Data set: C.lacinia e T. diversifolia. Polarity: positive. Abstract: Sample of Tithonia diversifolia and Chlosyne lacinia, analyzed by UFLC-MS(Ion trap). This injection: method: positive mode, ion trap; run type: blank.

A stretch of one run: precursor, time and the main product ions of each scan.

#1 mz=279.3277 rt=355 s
<pre>
149.1197: 1000
167.1601: 46
201.1364: 56
205.1144: 271
219.1407: 617
243.2871: 82
</pre>

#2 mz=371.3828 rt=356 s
<pre>
129.1652: 1000
147.1559: 472
241.2198: 245
259.2340: 453
354.3250: 78
</pre>

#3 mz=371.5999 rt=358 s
<pre>
129.1504: 1000
147.1620: 338
241.2397: 147
259.2584: 369
354.2820: 51
</pre>

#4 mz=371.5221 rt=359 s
<pre>
129.1554: 1000
147.1610: 834
241.2325: 317
259.2914: 391
347.8265: 44
355.1781: 111
</pre>

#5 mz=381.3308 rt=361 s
<pre>
181.1929: 252
197.1510: 200
199.1709: 155
215.1837: 754
225.1534: 303
229.2353: 130
243.1513: 1000
261.1672: 572
275.2169: 240
293.1934: 153
</pre>

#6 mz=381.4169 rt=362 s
<pre>
163.0856: 144
181.1550: 190
187.1860: 251
197.1727: 293
199.1842: 251
215.2067: 607
225.1595: 365
243.1912: 1000
261.1765: 759
275.2279: 454
</pre>

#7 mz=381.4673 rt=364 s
<pre>
149.0983: 182
181.1470: 641
197.2026: 536
199.2083: 382
201.2269: 187
215.1798: 605
225.1648: 636
243.1979: 1000
261.1650: 872
275.1863: 263
</pre>

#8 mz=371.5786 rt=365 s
<pre>
147.1858: 1000
241.2368: 298
258.8347: 46
259.2208: 808
315.1794: 44
335.2734: 59
354.2228: 107
355.1593: 198
</pre>

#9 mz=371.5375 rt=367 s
<pre>
147.1334: 1000
223.0725: 58
241.1940: 536
259.2901: 789
353.4295: 65
355.1473: 233
</pre>

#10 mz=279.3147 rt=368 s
<pre>
139.0864: 45
149.1388: 1000
201.1444: 210
205.0268: 439
205.1888: 200
219.1175: 603
261.1484: 73
</pre>

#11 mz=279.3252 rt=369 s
<pre>
149.1268: 1000
201.0674: 40
205.1179: 574
219.1368: 639
261.2246: 119
</pre>

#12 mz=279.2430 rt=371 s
<pre>
149.1158: 1000
167.1503: 99
176.9606: 47
201.0826: 277
205.1157: 608
219.1802: 727
261.2551: 87
</pre>

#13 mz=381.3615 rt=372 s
<pre>
169.1854: 171
181.1821: 257
197.1935: 536
199.1948: 333
205.1921: 169
215.1459: 556
225.1693: 285
233.2400: 263
243.1809: 1000
261.1534: 739
</pre>

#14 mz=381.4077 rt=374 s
<pre>
169.2105: 113
187.1816: 135
197.2086: 245
199.2243: 179
215.1597: 356
225.1438: 214
243.1771: 1000
261.1911: 542
275.1950: 376
279.1772: 177
</pre>

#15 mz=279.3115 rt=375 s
<pre>
149.1073: 1000
201.1399: 89
205.1410: 454
219.1328: 680
223.1685: 60
237.1482: 65
</pre>

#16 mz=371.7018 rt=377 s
<pre>
128.8749: 53
129.1674: 1000
147.1588: 635
240.9643: 70
241.2364: 148
259.2933: 360
354.2406: 63
355.1406: 81
</pre>

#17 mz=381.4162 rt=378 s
<pre>
163.1366: 178
181.2048: 375
197.1774: 461
201.1984: 147
215.1721: 687
225.1928: 366
243.1758: 1000
247.2084: 116
261.2015: 953
275.2145: 256
</pre>

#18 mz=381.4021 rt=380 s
<pre>
181.2196: 160
197.2000: 332
199.2238: 179
215.1640: 302
225.1458: 127
243.1770: 1000
261.2007: 379
275.1829: 216
279.2051: 120
293.1862: 105
</pre>

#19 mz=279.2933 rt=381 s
<pre>
149.1197: 1000
159.0545: 47
201.0799: 88
204.0254: 90
205.1068: 596
219.1309: 830
</pre>

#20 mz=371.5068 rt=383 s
<pre>
147.1637: 1000
241.2258: 194
259.2398: 490
355.1324: 123
</pre>

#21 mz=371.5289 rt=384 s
<pre>
113.1483: 43
147.1768: 1000
171.0587: 65
223.2419: 58
241.2102: 380
259.2266: 721
325.1482: 61
354.2526: 56
355.0059: 83
</pre>

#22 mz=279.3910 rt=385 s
<pre>
149.1327: 1000
201.1559: 98
205.1250: 299
215.1116: 56
219.1400: 783
223.1870: 54
243.2114: 59
261.1878: 115
</pre>

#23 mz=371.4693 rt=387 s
<pre>
129.1603: 1000
147.1832: 732
241.0637: 147
241.2722: 55
259.2363: 581
354.2231: 64
355.1850: 135
356.0234: 50
</pre>

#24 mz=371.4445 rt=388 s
<pre>
129.1502: 1000
147.1638: 562
241.2424: 212
247.2420: 46
259.2430: 421
269.1040: 44
</pre>

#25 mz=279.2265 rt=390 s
<pre>
149.1053: 1000
201.1678: 67
205.1129: 530
219.1147: 745
</pre>

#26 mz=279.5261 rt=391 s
<pre>
149.1483: 1000
173.1064: 65
191.0234: 41
201.1484: 103
205.1144: 966
215.0995: 57
219.1191: 656
243.2421: 68
</pre>

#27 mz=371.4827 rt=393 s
<pre>
147.1588: 1000
147.9481: 141
241.2523: 294
259.2617: 637
354.2747: 43
355.0980: 108
</pre>

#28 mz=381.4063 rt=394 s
<pre>
181.1726: 143
187.1665: 166
197.1828: 467
199.1690: 164
215.1769: 670
225.1430: 310
243.1787: 1000
261.1933: 912
275.2064: 327
293.2120: 238
</pre>

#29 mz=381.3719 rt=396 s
<pre>
173.2099: 149
181.1784: 199
197.1891: 257
201.1664: 207
215.2023: 646
217.2380: 143
225.1556: 283
243.2122: 687
261.1901: 1000
275.1679: 210
</pre>

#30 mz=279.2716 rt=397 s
<pre>
149.0935: 1000
201.1138: 85
205.1144: 405
219.1226: 495
219.2625: 78
</pre>

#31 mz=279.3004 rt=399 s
<pre>
149.1280: 1000
190.9929: 53
201.1062: 75
205.1441: 503
219.1376: 964
237.2108: 66
261.0885: 43
</pre>

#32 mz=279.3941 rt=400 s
<pre>
149.1142: 1000
179.1167: 47
187.2086: 92
190.2106: 64
195.1794: 62
201.2140: 225
204.8160: 95
205.1076: 777
219.1293: 827
</pre>

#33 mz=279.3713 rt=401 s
<pre>
149.1266: 1000
201.1395: 164
205.1766: 570
219.1306: 803
223.1737: 49
261.2016: 59
</pre>

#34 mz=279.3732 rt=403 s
<pre>
149.1223: 1000
201.1940: 72
205.1642: 388
219.1170: 685
</pre>

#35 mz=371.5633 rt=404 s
<pre>
129.1534: 1000
147.1930: 585
240.9611: 120
241.2556: 193
258.9444: 54
259.2864: 202
354.2687: 42
355.1312: 48
</pre>

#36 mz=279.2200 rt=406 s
<pre>
149.1617: 1000
201.0762: 53
204.1170: 42
205.1209: 190
219.1248: 600
223.1809: 43
</pre>

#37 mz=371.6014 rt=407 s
<pre>
129.1702: 1000
147.1559: 714
241.1362: 183
259.2489: 497
355.1425: 107
</pre>

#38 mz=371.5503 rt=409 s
<pre>
129.1652: 1000
147.1550: 463
241.2329: 173
259.2586: 390
330.8982: 53
355.0788: 48
</pre>

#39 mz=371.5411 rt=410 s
<pre>
129.1469: 1000
147.1793: 360
241.2374: 75
259.2075: 313
</pre>

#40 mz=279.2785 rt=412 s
<pre>
149.1170: 728
173.1792: 47
201.0663: 87
205.1011: 362
215.2215: 45
219.1495: 1000
261.2146: 56
</pre>

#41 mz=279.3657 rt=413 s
<pre>
149.1189: 1000
167.1727: 65
191.1948: 74
201.0923: 93
205.1335: 381
219.1167: 661
223.2014: 41
261.2456: 52
</pre>

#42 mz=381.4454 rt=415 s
<pre>
181.1860: 297
187.1357: 186
197.1433: 318
199.1938: 181
201.1291: 181
215.1372: 396
225.1707: 353
243.1950: 1000
261.2000: 684
275.2148: 179
</pre>

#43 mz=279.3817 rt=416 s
<pre>
149.1360: 909
201.1295: 112
205.1310: 476
219.1312: 1000
</pre>

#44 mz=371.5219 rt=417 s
<pre>
147.1396: 1000
166.1795: 52
241.2613: 510
258.9590: 112
259.2400: 696
264.3032: 45
311.8669: 42
332.7729: 41
335.3983: 47
355.0734: 56
</pre>

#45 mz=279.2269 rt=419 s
<pre>
149.1194: 1000
166.8226: 53
201.1727: 54
205.1773: 344
219.1531: 492
261.1449: 54
</pre>

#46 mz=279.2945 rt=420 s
<pre>
149.1323: 1000
167.1273: 71
201.0497: 120
204.7639: 51
205.1367: 397
219.1144: 699
223.1665: 46
243.2107: 41
</pre>

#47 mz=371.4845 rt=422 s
<pre>
147.1836: 1000
148.0308: 73
159.1482: 41
241.2515: 457
259.2464: 732
315.2427: 67
354.3047: 50
355.2173: 62
</pre>

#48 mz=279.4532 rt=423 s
<pre>
149.1353: 1000
201.1867: 95
205.1616: 375
215.1790: 67
219.1334: 652
243.2724: 88
261.0604: 45
262.0856: 57
</pre>

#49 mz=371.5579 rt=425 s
<pre>
129.1736: 982
147.1782: 1000
241.2540: 227
259.2542: 574
355.1411: 137
</pre>

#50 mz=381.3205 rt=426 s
<pre>
169.1832: 225
179.1960: 178
181.1873: 334
187.1921: 176
197.1756: 356
215.1935: 984
225.1311: 387
243.1616: 1000
261.1772: 890
275.2167: 490
</pre>

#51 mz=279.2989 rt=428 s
<pre>
149.1316: 1000
201.1785: 114
205.1510: 489
215.1693: 66
219.1447: 522
261.1796: 51
</pre>

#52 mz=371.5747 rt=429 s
<pre>
147.1527: 1000
205.2554: 41
240.9327: 91
241.2455: 392
259.2636: 797
271.3046: 54
355.1235: 130
</pre>

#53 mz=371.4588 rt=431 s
<pre>
147.1705: 1000
241.1869: 359
259.2489: 524
344.7772: 68
353.4292: 49
355.1472: 73
</pre>

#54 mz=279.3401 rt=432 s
<pre>
149.1061: 1000
201.1209: 101
205.0841: 362
219.1489: 760
223.1847: 45
</pre>

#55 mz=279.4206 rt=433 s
<pre>
149.1020: 1000
201.1142: 76
205.1376: 373
215.1604: 46
219.1201: 609
235.1487: 44
261.2957: 41
</pre>

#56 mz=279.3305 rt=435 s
<pre>
149.1307: 1000
201.1130: 100
205.1203: 479
219.1209: 523
223.2015: 68
243.1601: 54
</pre>

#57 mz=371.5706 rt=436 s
<pre>
129.1506: 1000
147.1473: 481
240.9129: 41
241.2367: 192
259.2556: 215
355.0988: 55
</pre>

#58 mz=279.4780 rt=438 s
<pre>
149.1104: 1000
167.1006: 44
201.0937: 153
205.1569: 451
215.2421: 51
219.1128: 811
243.1341: 91
</pre>

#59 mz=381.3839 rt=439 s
<pre>
179.1163: 205
181.1982: 256
197.1694: 422
201.2054: 190
215.2005: 424
225.1545: 348
243.1678: 1000
261.1821: 574
275.2035: 253
279.1633: 219
</pre>

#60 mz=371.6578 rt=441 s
<pre>
147.1547: 1000
207.1796: 59
223.1794: 51
240.8508: 58
241.2204: 499
259.2585: 769
265.1479: 45
353.4297: 46
355.2545: 62
</pre>

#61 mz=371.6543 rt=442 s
<pre>
129.1678: 1000
147.1942: 780
240.9176: 50
241.2440: 287
259.2580: 646
355.1912: 41
</pre>

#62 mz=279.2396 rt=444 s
<pre>
149.1013: 1000
167.1170: 70
201.1349: 144
205.1404: 382
219.1478: 585
235.1066: 53
</pre>

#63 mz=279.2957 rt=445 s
<pre>
149.1279: 1000
201.1119: 169
205.1591: 301
219.1226: 904
261.2795: 45
</pre>

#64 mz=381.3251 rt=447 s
<pre>
171.2122: 167
179.1402: 171
181.2035: 162
197.2044: 292
201.1551: 248
215.1847: 482
225.2293: 196
243.1993: 1000
261.2149: 608
293.2556: 141
</pre>

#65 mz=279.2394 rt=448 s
<pre>
149.1212: 1000
169.1482: 51
201.1188: 132
205.0929: 709
219.1264: 625
223.1387: 65
243.0810: 49
</pre>

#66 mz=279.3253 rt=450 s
<pre>
149.1102: 1000
177.1723: 76
201.1162: 170
205.0931: 297
219.1518: 661
223.1832: 81
243.1922: 53
</pre>

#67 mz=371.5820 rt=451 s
<pre>
147.1825: 1000
241.2410: 312
259.2238: 976
354.2744: 67
355.1843: 115
</pre>

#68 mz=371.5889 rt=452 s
<pre>
147.1939: 1000
177.1796: 45
241.2388: 279
258.8619: 73
259.2592: 667
353.3672: 43
354.2661: 101
355.0546: 173
355.2861: 85
</pre>

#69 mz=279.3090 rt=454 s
<pre>
149.1388: 1000
173.0893: 50
201.1072: 122
205.1163: 548
219.1469: 747
220.9607: 46
243.1298: 40
261.0233: 49
</pre>

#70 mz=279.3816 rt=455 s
<pre>
149.1116: 632
201.0794: 87
205.0951: 309
219.1153: 1000
</pre>

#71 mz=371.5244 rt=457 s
<pre>
129.1630: 1000
147.1607: 554
241.1641: 199
259.2667: 372
</pre>

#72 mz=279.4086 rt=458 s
<pre>
149.1126: 1000
173.1795: 43
181.1483: 57
205.1204: 512
219.1340: 991
261.1614: 42
</pre>

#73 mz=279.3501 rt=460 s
<pre>
149.1435: 1000
201.0572: 93
205.1213: 333
219.1448: 632
</pre>

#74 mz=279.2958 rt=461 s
<pre>
149.1254: 1000
191.1262: 62
201.1424: 331
205.1568: 301
215.0896: 74
219.1403: 684
261.2429: 42
</pre>

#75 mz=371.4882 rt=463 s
<pre>
147.1458: 971
147.8708: 46
241.2388: 269
258.9445: 40
259.2709: 1000
311.8669: 42
312.9942: 56
355.2349: 69
</pre>

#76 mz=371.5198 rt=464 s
<pre>
129.1735: 1000
147.1565: 446
241.2655: 229
259.2746: 228
326.3384: 46
355.1210: 77
</pre>

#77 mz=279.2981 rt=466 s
<pre>
149.1404: 832
189.0544: 48
201.1316: 86
204.8436: 113
205.1532: 213
219.0916: 1000
261.1876: 66
</pre>

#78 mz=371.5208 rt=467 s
<pre>
129.1519: 1000
143.1482: 51
147.1334: 790
241.2707: 161
259.2649: 336
283.2419: 47
354.2430: 43
355.1253: 101
</pre>

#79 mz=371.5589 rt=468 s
<pre>
129.1562: 1000
147.1415: 592
157.2045: 54
241.2270: 357
259.2463: 626
</pre>

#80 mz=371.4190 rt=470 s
<pre>
147.1693: 775
147.8816: 42
241.2232: 254
258.7958: 42
259.2552: 1000
315.3358: 45
354.3450: 68
355.0623: 125
</pre>

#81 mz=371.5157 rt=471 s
<pre>
147.1544: 1000
240.9171: 61
241.2353: 291
259.2824: 565
324.9295: 47
355.0953: 169
</pre>

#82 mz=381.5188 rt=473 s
<pre>
181.1616: 261
187.1947: 253
197.1615: 1000
199.2125: 402
201.1647: 233
215.2076: 734
225.1600: 358
243.1547: 808
261.1343: 896
275.2085: 361
</pre>

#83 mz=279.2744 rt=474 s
<pre>
149.1381: 1000
187.0542: 51
191.1490: 108
201.1358: 41
205.1528: 345
215.2156: 67
219.1459: 904
225.2107: 90
</pre>

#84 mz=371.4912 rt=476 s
<pre>
147.1915: 874
157.1797: 53
161.1487: 146
177.0540: 53
241.2088: 572
259.2680: 1000
283.1976: 87
354.2937: 91
354.7437: 52
355.1342: 209
</pre>

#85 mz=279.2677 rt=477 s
<pre>
149.1168: 976
167.0782: 78
201.1169: 161
202.1793: 60
205.1211: 574
215.1981: 92
219.1213: 1000
233.1485: 42
260.2733: 76
</pre>

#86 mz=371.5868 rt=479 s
<pre>
147.1761: 1000
241.1960: 311
259.2294: 757
269.0558: 43
311.9608: 42
355.2076: 77
356.2106: 42
</pre>

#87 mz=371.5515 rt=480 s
<pre>
129.1738: 1000
147.1481: 410
223.1986: 94
240.9080: 61
241.2455: 186
259.1962: 249
354.2225: 48
355.1660: 73
</pre>

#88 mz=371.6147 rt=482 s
<pre>
129.1719: 1000
147.1862: 373
240.8057: 47
241.2414: 290
259.2424: 361
355.0646: 43
</pre>

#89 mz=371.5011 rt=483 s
<pre>
147.1238: 1000
240.9444: 309
241.2350: 254
259.2729: 958
272.3354: 40
354.3094: 45
355.0719: 146
</pre>

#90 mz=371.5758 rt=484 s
<pre>
131.0667: 71
147.1780: 1000
241.1797: 449
259.2978: 578
309.0230: 47
353.2420: 67
354.1171: 73
355.1188: 136
</pre>

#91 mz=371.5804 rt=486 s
<pre>
129.1727: 1000
147.1690: 502
240.9062: 57
241.2735: 225
259.2329: 402
355.0945: 96
</pre>

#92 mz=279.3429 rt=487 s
<pre>
149.1106: 1000
200.8055: 42
205.1024: 281
219.1434: 527
243.0635: 42
</pre>

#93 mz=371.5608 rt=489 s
<pre>
147.1660: 1000
241.2258: 330
259.2382: 578
355.1058: 124
</pre>

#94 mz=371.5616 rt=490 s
<pre>
129.1676: 1000
147.1905: 784
241.2548: 189
259.2519: 526
354.2384: 52
355.2263: 113
</pre>

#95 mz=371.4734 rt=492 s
<pre>
147.1895: 1000
240.8504: 48
241.2579: 383
259.2543: 614
353.4014: 46
355.0020: 57
</pre>

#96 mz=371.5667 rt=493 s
<pre>
147.1580: 1000
241.2050: 318
259.2267: 629
355.1100: 98
</pre>

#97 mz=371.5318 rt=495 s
<pre>
129.1399: 1000
147.1509: 824
241.0148: 47
241.2650: 196
259.2772: 252
355.1723: 52
</pre>

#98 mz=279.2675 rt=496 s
<pre>
149.1407: 1000
205.1561: 370
219.1237: 979
223.2163: 52
</pre>

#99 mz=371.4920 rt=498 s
<pre>
147.1559: 1000
157.1381: 41
158.1481: 45
203.1793: 41
241.2345: 410
259.2280: 496
354.1794: 42
</pre>

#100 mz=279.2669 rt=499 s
<pre>
149.1070: 893
201.0962: 145
204.8072: 102
205.1267: 356
219.1287: 1000
223.2085: 67
</pre>
